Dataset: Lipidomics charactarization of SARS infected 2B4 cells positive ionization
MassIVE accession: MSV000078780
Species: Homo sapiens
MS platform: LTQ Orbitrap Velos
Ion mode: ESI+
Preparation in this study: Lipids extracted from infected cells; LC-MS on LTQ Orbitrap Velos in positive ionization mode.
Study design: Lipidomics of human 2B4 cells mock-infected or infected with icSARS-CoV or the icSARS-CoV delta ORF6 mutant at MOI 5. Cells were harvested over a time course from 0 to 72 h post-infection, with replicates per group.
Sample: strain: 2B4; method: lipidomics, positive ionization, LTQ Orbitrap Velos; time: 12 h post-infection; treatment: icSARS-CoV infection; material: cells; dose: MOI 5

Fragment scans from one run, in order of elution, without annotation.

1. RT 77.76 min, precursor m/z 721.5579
**above 50% of base peak** 184.0651	595.4280	606.5043	704.5862
**10-50%** 594.3668	596.4885	597.4525	661.5297	703.6947
**below 10%** 185.1060	358.1529	433.7669	469.2220	533.6006	631.3671	677.5921	689.2750	705.6906

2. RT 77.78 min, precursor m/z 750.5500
**above 50% of base peak** 364.2433	387.3403	390.2985
**10-50%** 361.3143	392.3666	609.6474	732.5951
**below 10%** 184.0980	359.2798	366.1503	707.5803	733.4092

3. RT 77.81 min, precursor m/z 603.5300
**above 50% of base peak** 265.2367	603.5238
**10-50%** 247.2578	267.2684	321.3032	341.3498	529.6239	585.5170
**below 10%** 135.1268	149.1143	151.1177	163.1620	263.3236	266.2206	313.2936	319.3065	339.3466	586.4861

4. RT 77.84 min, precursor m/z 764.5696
**above 50% of base peak** 623.6346
**10-50%** 184.1323	186.0814	378.2439	521.5787	705.6365	746.3553	748.1023	764.5803
**below 10%** 467.5156	493.3002	547.4672	578.4552	579.6268	618.9882	629.4667	722.4764	747.0007

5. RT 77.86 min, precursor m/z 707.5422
**above 50% of base peak** 184.0249
**10-50%** 185.0881	581.4471	583.6558	595.4400	689.4461	690.3162
**below 10%** 186.0991	561.5665	566.7026	580.4668	592.2667	679.4435

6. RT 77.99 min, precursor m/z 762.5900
**above 50% of base peak** 184.0257
**10-50%** 185.0880	577.5918
**below 10%** 186.0985	378.2888	745.2203

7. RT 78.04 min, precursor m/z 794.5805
**above 50% of base peak** 184.0060	523.5512	653.5718
**10-50%** 457.3567	459.1865	495.5283	509.5478	521.4724	535.5688	537.5294	549.5479	551.4708	735.5889	736.6043
**below 10%** 493.5687	577.5483	776.5016	777.7781

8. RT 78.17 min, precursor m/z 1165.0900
**above 50% of base peak** 863.8448	890.8884	891.8633
**10-50%** 862.0136	862.8806	889.8633

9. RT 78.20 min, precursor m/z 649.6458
**above 50% of base peak** 631.4923	632.5708
**10-50%** 183.1715	197.1524	225.2701	239.1865	253.2806	267.2646	309.2672	325.3278	339.3305	347.3470	365.3160	393.4380	409.4325	410.4233	593.4041	619.8026

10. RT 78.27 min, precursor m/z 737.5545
**above 50% of base peak** 263.1921	663.5483
**10-50%** 184.1087	301.3278	475.2859	591.7094	597.5576	601.6381	677.6359	720.7246
**below 10%** 263.9094	385.4110	405.3452	455.2384	527.5092	664.6751	719.6521	728.7312

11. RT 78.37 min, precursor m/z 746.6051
**above 50% of base peak** 184.0356	605.5923
**10-50%** 703.6032

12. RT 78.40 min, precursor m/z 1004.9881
**above 50% of base peak** 440.4384	605.7655	659.7802	703.7504	705.8704	717.4961	721.7330	915.7103	987.8107
**10-50%** 394.3999	606.9429	621.4915	677.4229	731.6016	819.3497	887.6259	917.9127	919.7585

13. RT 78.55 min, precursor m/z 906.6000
**above 50% of base peak** 605.6339	607.6785	821.4881
**10-50%** 579.5586	633.6482	770.5572	889.9404
**below 10%** 551.7143	577.5416	604.5456	608.5549	632.6671	635.6743	646.4547	774.4898	805.7374	843.0615	878.4587

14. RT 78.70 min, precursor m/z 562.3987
**above 50% of base peak** 544.5111
**10-50%** 177.1711	262.1879	280.2437	289.1112	385.3900	415.3376	471.4388	475.2567	503.4241	520.2236	534.3210	535.3882	545.4692	553.2581	554.0634
**below 10%** 139.1489	361.3559

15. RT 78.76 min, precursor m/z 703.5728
**above 50% of base peak** 184.0293
**10-50%** 364.3152	365.2184	685.6533
**below 10%** 340.3586

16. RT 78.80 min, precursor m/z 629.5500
**above 50% of base peak** 341.2477
**10-50%** 342.2809	343.3224	345.2245
**below 10%** 267.2507	271.2237	289.2266

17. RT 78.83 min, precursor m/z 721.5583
**above 50% of base peak** 184.0316	595.3630	661.5560	704.4006
**10-50%** 185.0151	469.2181	606.5092
**below 10%** 247.2321	580.5287	592.2888	594.4312	596.4194	597.5168	605.7223	609.4111	660.8991	665.3627

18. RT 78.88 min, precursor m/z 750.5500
**above 50% of base peak** 364.2782	390.2529
**10-50%** 361.3555	387.2595	392.3857	609.5027	732.6483
**below 10%** 359.3343	707.6263

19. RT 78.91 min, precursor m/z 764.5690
**above 50% of base peak** 623.5900
**10-50%** 184.1828	378.3514	493.5133	521.6555	579.6774	705.5898	721.4927	746.9656	747.8049
**below 10%** 391.3759	404.3349	437.3047	575.4317	578.7209	624.2770	653.4475	746.0698

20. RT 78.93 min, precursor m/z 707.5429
**above 50% of base peak** 184.0300
**10-50%** 185.1046	581.4683	690.5576
**below 10%** 266.3341	580.4606	583.5278	592.5668	689.5319

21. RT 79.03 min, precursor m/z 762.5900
**above 50% of base peak** 183.9813
**10-50%** 185.0615	186.1311	577.6204
**below 10%** 378.3134	744.7648

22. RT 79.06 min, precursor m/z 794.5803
**above 50% of base peak** 184.0134	523.4807	653.5855
**10-50%** 459.3250	495.5016	521.5317	535.5851	549.5817	735.6473	777.7736
**below 10%** 198.9535	457.3556	522.5811	537.5773	577.4884	775.7658	776.6194

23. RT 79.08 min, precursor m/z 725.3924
**above 50% of base peak** 351.2675	364.2509	365.2993	666.5589
**10-50%** 340.0897	361.2760	362.2069	707.5606	708.4529
**below 10%** 266.3150	333.3250	601.6538	627.6019	682.6721	717.1483

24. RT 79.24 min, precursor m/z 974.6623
**above 50% of base peak** 655.5510	703.7228	843.5541	957.9763
**10-50%** 303.0070	377.1904	389.4575	502.5222	642.7776	649.8669	662.8279	663.5483	675.7440	677.7010	806.4057	884.0589	887.5482	914.6416

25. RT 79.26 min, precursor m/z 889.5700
**above 50% of base peak** 283.0027	629.6389
**10-50%** 283.9711	284.9906	339.2828	341.3134	505.2392	590.5935	607.6916	623.7105	627.7422	628.7310	758.6218	804.7493	830.6257	853.8542	871.6133	873.0840

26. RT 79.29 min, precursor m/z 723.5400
**above 50% of base peak** 599.6402
**10-50%** 249.1459	364.3072	365.3956	597.4197	664.5494	705.5972	706.5939	723.5358
**below 10%** 165.0186	360.3760	587.4224	588.4635	625.6365	680.5882	681.4581	715.0873

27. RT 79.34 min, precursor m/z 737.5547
**above 50% of base peak** 263.3213
**10-50%** 343.2742	597.5610	613.5765	663.4753	719.8477
**below 10%** 175.2281	217.1000	292.2610	303.3138	475.2795	497.4091	519.2054	566.4441	601.4956	677.3311	679.5182	720.6577

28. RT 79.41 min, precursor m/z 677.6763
**above 50% of base peak** 617.4550	660.5955	677.6817
**10-50%** 184.1036	225.1759	239.1623	253.2936	267.2942	281.2840	295.3456	325.3680	365.2678	375.4476	393.3942	621.5181	622.4680	659.8192	661.7261

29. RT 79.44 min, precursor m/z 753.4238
**above 50% of base peak** 392.2872	393.3522
**10-50%** 339.9478	361.3022	362.2367	364.3269	365.2971	379.4097	612.5378	710.6225	735.6779	736.4200
**below 10%** 389.3330	390.3210	391.3138	655.5522	693.4366	694.7214

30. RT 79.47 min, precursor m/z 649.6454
**above 50% of base peak** 393.4009	631.6268	632.5981
**10-50%** 184.0526	279.3013	336.3767	337.4072	375.4219	376.4139	384.4473	447.4314	519.5222	593.4764	619.7623	641.4150
**below 10%** 167.1024	513.3761	606.0561

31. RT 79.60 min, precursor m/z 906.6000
**above 50% of base peak** 605.5785	821.6599
**10-50%** 577.6971	578.8525	604.6043	606.5432	607.6268	633.7353	635.6277	819.6102	888.6343	889.7468
**below 10%** 646.7759	650.6745	682.4340	693.6257	784.4225	847.8474

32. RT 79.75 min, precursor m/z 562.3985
**above 50% of base peak** 544.4384	545.4541
**10-50%** 251.0466	319.2791	325.3376	344.1098	352.2638	380.3401	388.4792	406.4394	418.3739	427.1700	457.2397	500.9292	504.6099	526.5781	540.5092	548.2064

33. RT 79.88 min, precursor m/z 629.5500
**above 50% of base peak** 341.2804
**10-50%** 271.1905	342.2979	343.2974	345.2466
**below 10%** 289.2794

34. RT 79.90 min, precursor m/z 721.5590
**above 50% of base peak** 184.0519	595.3991	661.4838
**10-50%** 185.0073	469.3386	580.4987	596.3696	597.5292	606.4215	703.5168	704.5096
**below 10%** 418.2390	555.5202	605.7845	677.5936	707.2226

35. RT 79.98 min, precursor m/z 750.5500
**above 50% of base peak** 364.2396	390.2517
**10-50%** 361.2507	387.2847	392.2718	609.6006	732.5602
**below 10%** 359.2434	365.2754	707.5731	733.3995

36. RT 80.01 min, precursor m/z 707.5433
**above 50% of base peak** 184.0145
**10-50%** 185.2029	580.4570	581.4088	592.4736	689.6230
**below 10%** 186.1249	262.0930	333.3728	402.4481	405.1776	446.4667	540.5169	633.5864	651.4683	664.5051

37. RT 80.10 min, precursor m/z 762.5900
**above 50% of base peak** 184.0218
**10-50%** 184.9875	577.5474
**below 10%** 186.0520	378.3051

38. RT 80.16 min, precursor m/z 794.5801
**above 50% of base peak** 184.0386	523.5220	653.5855
**10-50%** 457.2880	459.4025	464.3676	495.5447	521.5486	535.6016	537.4882	549.6553	551.7491	735.5079	776.5546	777.6780
**below 10%** 509.5551	614.7755	736.6072

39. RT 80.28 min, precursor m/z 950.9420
**above 50% of base peak** 603.4329	605.5829	651.6885	691.6844	933.8493
**10-50%** 302.9183	551.5435	579.5875	604.2614	623.6474	629.9066	663.8284	666.3918	667.6795	677.8541	690.4833	796.6956	866.5203

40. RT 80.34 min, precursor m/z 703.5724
**above 50% of base peak** 184.0117
**10-50%** 364.2433	365.3505	685.6243
**below 10%** 339.3781	340.3283	686.5945

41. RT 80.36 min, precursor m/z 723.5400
**above 50% of base peak** 599.5292
**10-50%** 364.3243	365.2608	625.6871	663.8350	664.6202	680.5972	705.6716	706.6275
**below 10%** 174.2159	249.1945	328.0068	356.7581	359.3362	495.4032	569.6987	596.3705	600.5082

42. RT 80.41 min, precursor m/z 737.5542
**above 50% of base peak** 263.2697	663.5188
**10-50%** 173.0735	286.2188	437.3470	455.2642	475.4175	591.7228	608.7552	664.5854	695.6182	719.7337	720.7592
**below 10%** 457.3380	493.6539	674.4935	677.3638	681.4177

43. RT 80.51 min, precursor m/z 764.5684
**above 50% of base peak** 623.5187
**10-50%** 184.0004	378.3513	387.2946	493.4863	519.4339	605.6749	746.5334
**below 10%** 186.1223	271.2026	521.5933	547.5167	622.6179	658.5557	704.4111	705.6346	721.5510	747.6427

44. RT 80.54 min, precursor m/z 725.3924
**above 50% of base peak** 351.3477	364.2369	365.2481	666.5272	707.7667
**10-50%** 361.2795	362.2332	601.5589	627.6667	708.5357
**below 10%** 267.2570	333.3862	340.0721	542.5707	606.1130	682.6543

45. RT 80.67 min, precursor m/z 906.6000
**above 50% of base peak** 605.5708
**10-50%** 577.5623	579.7784	604.5870	606.6492	607.5667	622.6276	633.6711	635.6967	646.6552	661.7636	782.2591	821.6959	888.7773	889.8645
**below 10%** 283.2154	645.5291	796.7160

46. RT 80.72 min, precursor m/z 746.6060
**above 50% of base peak** 184.0214	605.5763
**10-50%** 703.5705

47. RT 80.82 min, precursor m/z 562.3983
**above 50% of base peak** 544.5306	545.4261
**10-50%** 262.2095	265.2735	311.1778	326.2394	396.3245	397.8817	461.4276	475.2836	476.1285	488.8618	502.4878	516.7266	520.4385	527.4538	540.4959	553.9280

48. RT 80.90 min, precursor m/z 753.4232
**above 50% of base peak** 361.3632	379.4094	392.2938	393.3231
**10-50%** 362.2769	364.3608	365.3609	390.3088	612.5934	735.5710	736.5162
**below 10%** 285.2939	340.0190	443.3066	481.0101	611.6785	694.4579	710.5667

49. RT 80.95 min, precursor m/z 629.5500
**above 50% of base peak** 341.2938
**10-50%** 271.2594	342.3072	343.3509	345.2836
**below 10%** 163.1861	267.2975	289.3151

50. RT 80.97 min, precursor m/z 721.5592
**above 50% of base peak** 183.9747	595.3487	606.4971	661.4545	704.5146
**10-50%** 184.9958	342.0305	596.4182	597.5812	703.3300
**below 10%** 391.4485	469.2628	495.2118	496.3674	578.6880	580.6837	592.4187	675.8765

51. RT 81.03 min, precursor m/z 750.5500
**above 50% of base peak** 364.3241	390.2723
**10-50%** 361.3301	387.2795	392.3517	609.5961	732.5660
**below 10%** 184.0072	359.2560	362.0845	386.3565	733.2313

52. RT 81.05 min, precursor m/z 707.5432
**above 50% of base peak** 184.0191
**10-50%** 185.1188	689.7422
**below 10%** 185.9727	283.1872	561.6186	566.7028	575.5972	581.4302	583.6168	661.6727	672.5091

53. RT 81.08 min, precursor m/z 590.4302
**above 50% of base peak** 573.3848
**10-50%** 572.3959	581.9139
**below 10%** 177.0715	266.3127	447.3506	530.5068	574.1707

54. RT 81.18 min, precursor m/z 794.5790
**above 50% of base peak** 184.0041	523.5339	653.6136
**10-50%** 457.3109	495.5043	521.4451	535.4814	537.4772	549.5728	551.6108	735.5788	776.6836	777.6635
**below 10%** 198.8903	459.3926	509.5663	522.6047	640.5411

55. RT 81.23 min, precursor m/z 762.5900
**above 50% of base peak** 184.0251
**10-50%** 185.0832	577.5459
**below 10%** 186.0424	378.3640	720.4667	744.8073

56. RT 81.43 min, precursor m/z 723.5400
**above 50% of base peak** 599.6216
**10-50%** 233.2531	249.2979	360.3669	364.2794	365.4233	625.5277	663.5659	664.5432	705.7600	706.5758
**below 10%** 345.7545	381.2063	543.6661	596.6420	597.3781	600.5123	679.5082

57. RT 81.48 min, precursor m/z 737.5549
**above 50% of base peak** 263.2965
**10-50%** 184.0347	186.0624	379.2751	475.4172	519.3510	591.9088	597.3502	601.5498	608.2443	613.6631	663.5392	664.5436	681.5570	702.3217	709.6091	719.7429	720.7939

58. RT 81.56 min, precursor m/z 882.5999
**above 50% of base peak** 599.6318	622.5742
**10-50%** 283.1540	287.0524	287.9632	537.7549	580.5930	581.6489	600.6400	601.5583	608.6915	623.6289	625.5504	626.4638	640.6236	795.5892	797.6465	864.7826

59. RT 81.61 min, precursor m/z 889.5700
**above 50% of base peak** 629.5131	758.6535
**10-50%** 283.1050	284.1392	285.0326	344.0063	505.3151	604.6364	607.6877	627.5695	628.6838	647.7068	804.6213	829.5879	871.5972	872.8247
**below 10%** 341.2806	590.4762

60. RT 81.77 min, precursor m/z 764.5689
**above 50% of base peak** 623.5287
**10-50%** 184.1152	378.3402	493.4584	521.5552	579.6146	705.4363	746.6986	747.6562
**below 10%** 185.1441	361.3781	387.3899	507.5217	577.6791	603.6984	640.4603	663.7856	730.6300

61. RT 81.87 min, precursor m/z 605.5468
**above 50% of base peak** 605.5540
**10-50%** 265.1950	267.2134	321.2413
**below 10%** 135.0394	137.0709	149.1902	151.0685	165.0806	247.1462	249.1140	266.2599	323.2976	341.3666	531.6109	549.5385	587.6686	588.3728

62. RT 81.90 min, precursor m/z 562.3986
**above 50% of base peak** 544.5743	545.4945
**10-50%** 208.0804	266.2372	279.2110	313.7786	390.4001	410.4216	482.2725	483.3090	546.3745	554.0111
**below 10%** 121.0254	321.0838	357.1849	406.3629	426.3409	476.2180

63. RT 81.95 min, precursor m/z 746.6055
**above 50% of base peak** 184.0273	605.5913
**10-50%** 703.5406

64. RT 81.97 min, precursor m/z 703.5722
**above 50% of base peak** 184.0071
**10-50%** 364.2780	365.2451	685.6357
**below 10%** 686.5529	695.3568

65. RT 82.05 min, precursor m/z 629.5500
**above 50% of base peak** 341.2826
**10-50%** 342.2644	343.2988	345.2582
**below 10%** 267.3203	271.2430	289.2896

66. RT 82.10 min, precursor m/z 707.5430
**above 50% of base peak** 184.0226
**10-50%** 185.0175	337.2878	689.7922
**below 10%** 351.3812	541.3156	561.6370	566.8504	580.6888	592.4788	602.3340	646.8846	665.3696	690.5986

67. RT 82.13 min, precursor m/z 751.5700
**above 50% of base peak** 364.2854	365.2817	390.3179	391.3305	733.6071
**10-50%** 277.2619	361.2615	362.3184	366.3574	387.2578	388.3433	392.4113	393.2999	596.4109	610.5728	627.5948	708.5756	732.9267

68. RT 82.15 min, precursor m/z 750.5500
**above 50% of base peak** 364.2448	390.3678
**10-50%** 361.2326	387.3732	392.3553	609.5487	732.5652	733.4643
**below 10%** 365.3700	385.2780	707.6290

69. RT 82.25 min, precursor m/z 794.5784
**above 50% of base peak** 653.5705
**10-50%** 183.9765	495.4363	521.5245	523.4543	535.4864	537.5167	549.5360	551.6118	735.5333	777.5121
**below 10%** 457.3676	459.2538	464.4054	509.5189	577.6085	736.6900	776.5703

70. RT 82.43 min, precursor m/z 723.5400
**above 50% of base peak** 599.5837
**10-50%** 364.2251	365.1974	664.6411	706.6443	709.0024	723.5469
**below 10%** 249.2458	298.8037	359.2312	403.6983	444.3666	577.5802	597.4232	625.5571	681.9576	705.5840	714.7858

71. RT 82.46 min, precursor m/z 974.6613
**above 50% of base peak** 789.3092	889.6113	920.1059
**10-50%** 614.6113	649.5264	655.5920	690.6685	696.3905	782.6685	806.7455	815.6475	823.9026	843.6744	857.7543	885.7109	888.5232	957.2084	957.8935

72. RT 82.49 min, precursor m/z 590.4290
**above 50% of base peak** 573.4858
**10-50%** 572.5627
**below 10%** 531.2000

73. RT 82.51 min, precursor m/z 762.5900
**above 50% of base peak** 184.0127
**10-50%** 185.0631	577.5646
**below 10%** 186.0491	621.5338	745.7351

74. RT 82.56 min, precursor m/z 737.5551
**above 50% of base peak** 263.2339
**10-50%** 184.0793	475.3777	519.2476	601.6202	719.5914
**below 10%** 251.1581	379.3514	439.4498	449.4396	455.2809	583.6569	608.5474	611.9550	614.5201	663.5090	669.6034	677.4389
